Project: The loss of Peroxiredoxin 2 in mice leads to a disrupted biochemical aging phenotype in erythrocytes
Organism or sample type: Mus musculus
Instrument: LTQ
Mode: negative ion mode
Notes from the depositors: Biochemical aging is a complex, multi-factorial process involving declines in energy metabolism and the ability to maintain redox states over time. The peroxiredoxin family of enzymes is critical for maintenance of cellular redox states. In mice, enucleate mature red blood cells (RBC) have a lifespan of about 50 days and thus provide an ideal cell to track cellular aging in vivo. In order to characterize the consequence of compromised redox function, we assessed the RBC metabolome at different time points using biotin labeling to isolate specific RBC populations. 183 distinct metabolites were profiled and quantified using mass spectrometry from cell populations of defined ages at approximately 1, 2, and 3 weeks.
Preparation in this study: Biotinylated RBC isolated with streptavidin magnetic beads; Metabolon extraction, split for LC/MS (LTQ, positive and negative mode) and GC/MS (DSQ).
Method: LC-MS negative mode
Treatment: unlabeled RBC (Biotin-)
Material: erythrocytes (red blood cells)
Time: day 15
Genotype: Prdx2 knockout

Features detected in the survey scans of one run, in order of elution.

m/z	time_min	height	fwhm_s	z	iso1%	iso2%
217.1	5.55	4.8e3	3	-	-	-
835.6	5.55	1.3e4	4	-	-	-
425.4	5.55	1.3e4	3	-	-	-
666.7	5.55	1.2e4	8	-	-	-
407.4	5.55	1.1e4	2	-	-	-
131.2	5.55	9.1e3	19	-	-	-
887.1	5.55	7.5e3	2	-	-	-
708.9	5.55	5.9e3	4	-	-	-
384.5	5.55	5.8e3	4	-	-	-
721.6	5.55	5.2e3	4	-	-	-
521.7	5.55	4.6e3	3	-	-	-
154.2	5.55	4.4e3	17	-	-	-
680.2	5.55	4.0e3	3	-	-	-
591.7	5.55	4.0e3	3	-	-	-
196.2	5.55	3.4e3	3	-	-	-
742.6	5.55	3.0e3	3	-	-	-
815.7	5.55	2.9e3	3	-	-	-
457.4	5.56	9.7e3	3	-	-	-
372.3	5.56	8.7e3	4	-	-	-
424.4	5.56	7.6e3	9	-	-	-
691.5	5.56	7.6e3	5	-	-	-
861.3	5.56	6.4e3	5	-	-	-
371.6	5.56	5.5e3	3	-	-	-
468.8	5.56	5.4e3	3	-	-	-
310.6	5.56	5.1e3	5	-	-	-
479.3	5.56	4.8e3	3	-	-	-
903.7	5.56	4.6e3	4	-	-	-
176.2	5.56	4.6e3	5	-	-	-
624.3	5.56	4.3e3	3	-	-	-
688.7	5.56	4.0e3	5	-	-	-
905.6	5.56	3.9e3	4	-	-	-
822.3	5.57	7.8e3	4	-	-	-
847.9	5.57	7.3e3	3	-	-	-
693.2	5.57	7.0e3	3	-	-	-
690.6	5.57	6.8e3	3	-	-	-
334.5	5.57	6.2e3	3	-	-	-
486.4	5.57	5.7e3	7	-	-	-
589.9	5.57	3.7e3	3	-	-	-
411.3	5.57	3.7e3	5	-	-	-
208.2	5.57	1.1e4	4	-	-	-
